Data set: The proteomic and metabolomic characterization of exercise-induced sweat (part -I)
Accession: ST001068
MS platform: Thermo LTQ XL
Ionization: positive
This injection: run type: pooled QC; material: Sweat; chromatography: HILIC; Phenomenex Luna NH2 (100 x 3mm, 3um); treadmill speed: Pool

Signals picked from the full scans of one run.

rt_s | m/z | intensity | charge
267 | 124.087 | 1.2e5 | -
268 | 86.096 | 1.2e5 | -
268 | 195.123 | 1.1e5 | -
270 | 90.091 | 1.2e5 | -
271 | 72.081 | 1.4e5 | -
271 | 86.096 | 1.0e5 | -
277 | 106.039 | 1.4e5 | -
278 | 186.866 | 1.4e5 | -
280 | 78.031 | 1.4e5 | -
286 | 64.004 | 1.3e5 | -
287 | 90.091 | 1.2e5 | -
292 | 159.967 | 1.2e5 | -
292 | 124.099 | 1.1e5 | -
295 | 87.091 | 1.1e5 | -
296 | 124.100 | 1.0e5 | -
297 | 86.096 | 9.3e4 | -
297 | 195.122 | 1.2e5 | -
297 | 217.105 | 9.4e4 | -
298 | 242.925 | 1.3e5 | -
302 | 362.923 | 1.2e5 | -
302 | 83.060 | 1.2e5 | -
302 | 72.080 | 1.0e5 | -
303 | 87.091 | 1.4e5 | -
303 | 86.096 | 1.2e5 | -
303 | 124.086 | 1.2e5 | -
303 | 124.100 | 9.8e4 | -
304 | 186.873 | 1.3e5 | -
305 | 195.122 | 1.3e5 | -
305 | 62.060 | 1.1e5 | -
305 | 362.927 | 1.3e5 | -
306 | 75.100 | 9.8e4 | -
306 | 87.092 | 9.7e4 | -
307 | 124.099 | 1.2e5 | -
309 | 73.076 | 1.0e5 | -
310 | 195.122 | 1.3e5 | -
311 | 87.092 | 1.4e5 | -
316 | 164.029 | 1.4e5 | -
318 | 72.080 | 1.1e5 | -
319 | 186.884 | 1.3e5 | -
320 | 124.087 | 1.2e5 | -
320 | 86.096 | 1.2e5 | -
321 | 125.076 | 1.2e5 | -
323 | 124.087 | 1.4e5 | -
326 | 134.018 | 1.2e5 | -
326 | 125.076 | 9.4e4 | -
327 | 186.876 | 1.4e5 | -
328 | 72.080 | 1.2e5 | -
329 | 113.107 | 1.3e5 | -
329 | 86.096 | 1.2e5 | -
331 | 72.081 | 1.2e5 | -
331 | 124.086 | 1.1e5 | -
332 | 226.951 | 1.1e5 | -
335 | 81.988 | 1.4e5 | -
335 | 186.886 | 1.3e5 | -
335 | 226.951 | 1.2e5 | -
335 | 158.964 | 1.3e5 | -
336 | 72.081 | 1.3e5 | -
336 | 186.883 | 1.2e5 | -
336 | 113.107 | 1.0e5 | -
339 | 90.976 | 1.0e5 | -
339 | 84.080 | 1.2e5 | -
339 | 75.100 | 1.1e5 | -
339 | 120.065 | 1.0e5 | -
341 | 86.096 | 1.1e5 | -
343 | 217.104 | 1.2e5 | -
343 | 86.096 | 1.1e5 | -
344 | 115.086 | 1.2e5 | -
344 | 81.988 | 1.3e5 | -
344 | 75.100 | 1.1e5 | -
345 | 177.024 | 1.1e5 | -
346 | 83.060 | 1.0e5 | -
346 | 110.056 | 1.3e5 | -
347 | 115.086 | 1.2e5 | -
347 | 124.086 | 1.1e5 | -
350 | 75.100 | 1.2e5 | -
350 | 217.103 | 1.2e5 | -
351 | 73.076 | 1.2e5 | -
351 | 84.080 | 1.1e5 | -
352 | 186.889 | 1.4e5 | -
354 | 65.019 | 1.4e5 | -
356 | 84.081 | 1.2e5 | -
357 | 106.049 | 1.2e5 | -
357 | 217.104 | 1.1e5 | -
358 | 217.104 | 1.4e5 | -
358 | 73.076 | 1.3e5 | -
360 | 124.087 | 1.3e5 | -
361 | 106.048 | 1.1e5 | -
361 | 212.149 | 9.7e4 | -
361 | 186.889 | 1.4e5 | -
364 | 124.087 | 1.3e5 | -
366 | 124.087 | 1.3e5 | -
366 | 84.080 | 9.9e4 | -
367 | 73.076 | 1.4e5 | -
367 | 65.019 | 1.3e5 | -
368 | 186.862 | 1.4e5 | -
371 | 124.087 | 1.4e5 | -
374 | 73.076 | 9.6e4 | -
375 | 124.086 | 1.3e5 | -
376 | 84.081 | 1.0e5 | -
376 | 217.104 | 1.4e5 | -
376 | 186.895 | 1.3e5 | -
379 | 351.197 | 1.1e5 | -
379 | 84.081 | 1.3e5 | -
379 | 139.118 | 1.3e5 | -
379 | 186.874 | 1.1e5 | -
380 | 147.075 | 1.2e5 | -
380 | 73.076 | 1.3e5 | -
383 | 212.149 | 1.1e5 | -
385 | 73.076 | 1.1e5 | -
385 | 83.060 | 1.2e5 | -
390 | 84.080 | 1.1e5 | -
391 | 164.085 | 9.8e4 | -
391 | 217.104 | 1.4e5 | -
393 | 73.076 | 1.2e5 | -
395 | 84.081 | 1.4e5 | -
396 | 186.881 | 1.4e5 | -
397 | 76.039 | 9.5e4 | -
398 | 133.061 | 1.1e5 | -
400 | 73.076 | 1.0e5 | -
405 | 84.081 | 1.2e5 | -
405 | 124.086 | 1.2e5 | -
408 | 83.060 | 1.1e5 | -
410 | 84.081 | 1.2e5 | -
412 | 124.087 | 1.2e5 | -
413 | 217.106 | 1.2e5 | -
413 | 73.076 | 1.0e5 | -
415 | 124.087 | 1.3e5 | -
418 | 124.086 | 1.2e5 | -
420 | 156.076 | 1.2e5 | -
420 | 124.087 | 1.3e5 | -
425 | 73.076 | 1.3e5 | -
429 | 240.180 | 1.1e5 | -
432 | 73.076 | 1.2e5 | -
435 | 84.080 | 1.2e5 | -
435 | 73.076 | 9.7e4 | -
438 | 139.118 | 1.3e5 | -
439 | 217.104 | 1.4e5 | -
443 | 212.150 | 1.3e5 | -
443 | 139.119 | 1.1e5 | -
453 | 83.060 | 1.0e5 | -
453 | 124.086 | 1.4e5 | -
454 | 70.065 | 1.3e5 | -
454 | 84.080 | 1.3e5 | -
459 | 139.119 | 1.3e5 | -
460 | 133.104 | 1.1e5 | -
460 | 212.148 | 1.4e5 | -
465 | 139.119 | 1.4e5 | -
473 | 240.180 | 1.3e5 | -
474 | 124.086 | 1.4e5 | -
476 | 173.077 | 1.1e5 | -
477 | 240.180 | 1.3e5 | -
479 | 212.149 | 1.3e5 | -
480 | 84.081 | 1.3e5 | -
480 | 83.060 | 1.2e5 | -
482 | 73.076 | 1.4e5 | -
482 | 173.079 | 1.2e5 | -
482 | 212.149 | 1.4e5 | -
483 | 84.080 | 1.3e5 | -
483 | 139.118 | 1.2e5 | -
487 | 240.180 | 1.3e5 | -
489 | 73.076 | 1.4e5 | -
495 | 115.086 | 1.4e5 | -
500 | 73.076 | 1.2e5 | -
506 | 115.087 | 1.2e5 | -
518 | 83.060 | 1.3e5 | -
519 | 70.065 | 1.0e5 | -
520 | 73.076 | 1.2e5 | -
522 | 115.086 | 1.3e5 | -
523 | 124.087 | 1.4e5 | -
527 | 70.065 | 1.2e5 | -
552 | 240.181 | 1.2e5 | -
565 | 130.158 | 1.4e5 | -
566 | 75.099 | 1.4e5 | -
597 | 73.076 | 1.1e5 | -
601 | 212.149 | 1.3e5 | -
602 | 73.076 | 1.1e5 | -
610 | 72.080 | 1.4e5 | -
617 | 87.091 | 1.4e5 | -
627 | 171.149 | 1.3e5 | -
630 | 73.076 | 1.3e5 | -
633 | 72.081 | 1.4e5 | -
658 | 171.148 | 1.4e5 | -
667 | 70.065 | 1.4e5 | -
720 | 171.149 | 1.4e5 | -
744 | 212.151 | 1.3e5 | -
761 | 87.091 | 1.4e5 | -
766 | 105.042 | 1.2e5 | -
767 | 75.100 | 1.3e5 | -
767 | 83.060 | 1.4e5 | -
767 | 79.989 | 1.3e5 | -
775 | 79.989 | 1.4e5 | -
777 | 76.039 | 1.4e5 | -
777 | 122.084 | 1.3e5 | -
779 | 73.076 | 1.4e5 | -
780 | 84.080 | 1.4e5 | -
782 | 251.184 | 1.1e5 | -
783 | 240.180 | 1.4e5 | -
783 | 139.119 | 1.3e5 | -
789 | 70.065 | 1.4e5 | -
789 | 75.100 | 1.4e5 | -
790 | 212.149 | 1.4e5 | -
792 | 70.065 | 1.3e5 | -
795 | 72.080 | 1.4e5 | -
797 | 73.076 | 1.1e5 | -
797 | 105.041 | 9.4e4 | -
798 | 124.087 | 1.1e5 | -
801 | 84.081 | 1.3e5 | -
802 | 251.186 | 1.3e5 | -
803 | 73.076 | 1.3e5 | -
805 | 139.118 | 1.1e5 | -
805 | 73.076 | 1.4e5 | -
805 | 72.080 | 1.2e5 | -
809 | 84.081 | 1.2e5 | -
809 | 72.080 | 1.2e5 | -
811 | 73.076 | 1.2e5 | -
813 | 72.081 | 1.1e5 | -
818 | 73.076 | 1.1e5 | -
818 | 84.081 | 1.1e5 | -
821 | 72.080 | 1.0e5 | -
821 | 87.091 | 1.2e5 | -
824 | 87.091 | 1.1e5 | -
825 | 186.863 | 1.4e5 | -
825 | 105.042 | 1.2e5 | -
828 | 72.080 | 1.4e5 | -
828 | 186.898 | 1.3e5 | -
829 | 73.076 | 1.1e5 | -
832 | 83.061 | 1.0e5 | -
832 | 84.080 | 1.3e5 | -
834 | 70.065 | 1.3e5 | -
835 | 84.080 | 1.1e5 | -
837 | 84.080 | 1.2e5 | -
839 | 73.076 | 1.1e5 | -
840 | 72.080 | 1.4e5 | -
841 | 70.065 | 1.4e5 | -
842 | 186.864 | 1.4e5 | -
846 | 70.065 | 1.3e5 | -
846 | 73.076 | 1.2e5 | -
847 | 72.080 | 1.4e5 | -
848 | 75.100 | 1.4e5 | -
849 | 84.080 | 1.2e5 | -
850 | 83.060 | 9.2e4 | -
852 | 70.065 | 1.2e5 | -
852 | 217.104 | 1.3e5 | -
852 | 84.080 | 1.2e5 | -
854 | 73.076 | 1.2e5 | -
856 | 105.042 | 1.1e5 | -
857 | 73.076 | 1.3e5 | -
858 | 70.065 | 1.3e5 | -
858 | 105.042 | 1.4e5 | -
861 | 75.100 | 1.2e5 | -
864 | 84.081 | 1.4e5 | -
864 | 90.091 | 1.3e5 | -
866 | 73.076 | 1.3e5 | -
868 | 70.065 | 1.4e5 | -
870 | 72.080 | 1.1e5 | -
871 | 73.076 | 1.1e5 | -
872 | 83.060 | 1.4e5 | -
872 | 75.100 | 1.3e5 | -
873 | 273.167 | 1.0e5 | -
873 | 90.091 | 1.4e5 | -
874 | 70.065 | 9.6e4 | -
876 | 90.091 | 1.2e5 | -
876 | 75.100 | 9.8e4 | -
877 | 72.081 | 1.0e5 | -
878 | 83.060 | 1.4e5 | -
880 | 75.100 | 9.9e4 | -
881 | 105.042 | 1.4e5 | -
882 | 90.091 | 1.1e5 | -
883 | 70.065 | 1.3e5 | -
888 | 72.081 | 1.1e5 | -
891 | 90.091 | 9.4e4 | -
892 | 75.100 | 1.1e5 | -
892 | 70.065 | 1.1e5 | -
894 | 72.080 | 9.0e4 | -
896 | 75.099 | 1.4e5 | -
897 | 70.065 | 9.8e4 | -
899 | 186.877 | 1.4e5 | -
899 | 73.076 | 1.1e5 | -
899 | 70.065 | 8.6e4 | -
900 | 72.081 | 1.0e5 | -
902 | 83.060 | 1.2e5 | -
902 | 73.076 | 8.9e4 | -
903 | 186.870 | 1.4e5 | -
907 | 70.065 | 1.2e5 | -
909 | 186.892 | 1.1e5 | -
912 | 186.877 | 1.4e5 | -
913 | 72.080 | 1.1e5 | -
915 | 124.086 | 1.4e5 | -
915 | 72.081 | 9.2e4 | -
916 | 70.065 | 1.2e5 | -
918 | 72.081 | 1.1e5 | -
920 | 83.060 | 1.2e5 | -
923 | 73.076 | 1.0e5 | -
924 | 186.905 | 9.0e4 | -
925 | 186.887 | 1.3e5 | -
927 | 70.065 | 1.3e5 | -
928 | 72.080 | 1.1e5 | -
933 | 83.060 | 9.4e4 | -
934 | 409.151 | 1.1e5 | -
937 | 75.100 | 1.0e5 | -
941 | 72.080 | 1.1e5 | -
942 | 83.060 | 1.2e5 | -
948 | 72.080 | 1.4e5 | -
952 | 217.104 | 1.3e5 | -
953 | 73.076 | 1.3e5 | -
955 | 72.080 | 1.3e5 | -
958 | 83.060 | 1.2e5 | -
961 | 124.087 | 1.2e5 | -
963 | 73.076 | 1.2e5 | -
965 | 186.875 | 1.4e5 | -
968 | 70.065 | 1.3e5 | -
970 | 73.076 | 1.1e5 | -
973 | 73.076 | 1.0e5 | -
974 | 83.060 | 1.4e5 | -
974 | 72.080 | 8.9e4 | -
976 | 186.867 | 1.4e5 | -
976 | 73.076 | 8.4e4 | -
978 | 217.104 | 1.3e5 | -
979 | 70.065 | 1.1e5 | -
980 | 86.096 | 1.3e5 | -
981 | 72.080 | 9.5e4 | -
982 | 83.060 | 1.0e5 | -
983 | 186.874 | 1.4e5 | -
983 | 83.060 | 9.8e4 | -
985 | 70.065 | 1.0e5 | -
987 | 72.080 | 1.1e5 | -
988 | 124.087 | 1.4e5 | -
988 | 86.096 | 1.4e5 | -
991 | 73.076 | 1.1e5 | -
992 | 83.060 | 1.4e5 | -
994 | 86.096 | 1.2e5 | -
1001 | 86.096 | 1.0e5 | -
1002 | 186.883 | 1.4e5 | -
1003 | 73.076 | 1.2e5 | -
1006 | 72.080 | 9.3e4 | -
1008 | 217.103 | 1.2e5 | -
1009 | 186.862 | 1.4e5 | -
1011 | 87.091 | 1.3e5 | -
1016 | 87.091 | 1.1e5 | -
1016 | 124.086 | 1.1e5 | -
1017 | 83.060 | 1.1e5 | -
1019 | 87.091 | 9.6e4 | -
1021 | 73.076 | 9.4e4 | -
1025 | 86.096 | 1.1e5 | -
1030 | 72.080 | 8.4e4 | -
1031 | 87.091 | 8.2e4 | -
1031 | 75.100 | 8.5e4 | -
1033 | 87.091 | 9.6e4 | -
1033 | 124.087 | 1.3e5 | -
1039 | 86.096 | 1.1e5 | -
1040 | 186.879 | 1.4e5 | -
1041 | 90.091 | 9.6e4 | -
1043 | 73.076 | 1.0e5 | -
1044 | 83.060 | 1.1e5 | -
1045 | 86.096 | 1.4e5 | -
1045 | 217.104 | 1.3e5 | -
1050 | 87.091 | 9.6e4 | -
1053 | 186.877 | 1.4e5 | -
1055 | 217.105 | 1.2e5 | -
1055 | 73.076 | 8.3e4 | -
1057 | 83.060 | 8.8e4 | -
1061 | 87.091 | 1.0e5 | -
1062 | 86.096 | 1.4e5 | -
1062 | 186.873 | 1.4e5 | -
1065 | 87.091 | 1.3e5 | -
1067 | 83.060 | 1.2e5 | -
1071 | 186.881 | 1.3e5 | -
1075 | 186.873 | 1.4e5 | -
1076 | 86.096 | 1.2e5 | -
1076 | 83.060 | 1.2e5 | -
1077 | 75.100 | 1.1e5 | -
1082 | 86.096 | 1.3e5 | -
1084 | 186.868 | 1.4e5 | -
1084 | 87.091 | 1.2e5 | -
1086 | 186.885 | 1.4e5 | -
1086 | 86.096 | 1.3e5 | -
1086 | 90.055 | 1.2e5 | -
1089 | 86.096 | 1.3e5 | -
1089 | 83.060 | 1.1e5 | -
1089 | 70.065 | 1.2e5 | -
1090 | 124.087 | 1.2e5 | -
1092 | 87.091 | 1.4e5 | -
1093 | 72.080 | 9.4e4 | -
1093 | 124.087 | 1.2e5 | -
1093 | 186.870 | 1.4e5 | -
1097 | 186.867 | 1.4e5 | -
1097 | 124.086 | 1.2e5 | -
1101 | 124.087 | 1.2e5 | -
1102 | 217.102 | 1.2e5 | -
1102 | 86.096 | 1.2e5 | -
1104 | 87.091 | 1.1e5 | -
1106 | 73.076 | 1.0e5 | -
1106 | 90.055 | 1.3e5 | -
1108 | 186.872 | 1.4e5 | -
1108 | 73.076 | 1.2e5 | -
1108 | 124.086 | 1.1e5 | -
1110 | 86.096 | 1.4e5 | -
1114 | 72.081 | 1.0e5 | -
1115 | 86.096 | 1.1e5 | -
1118 | 124.087 | 1.3e5 | -
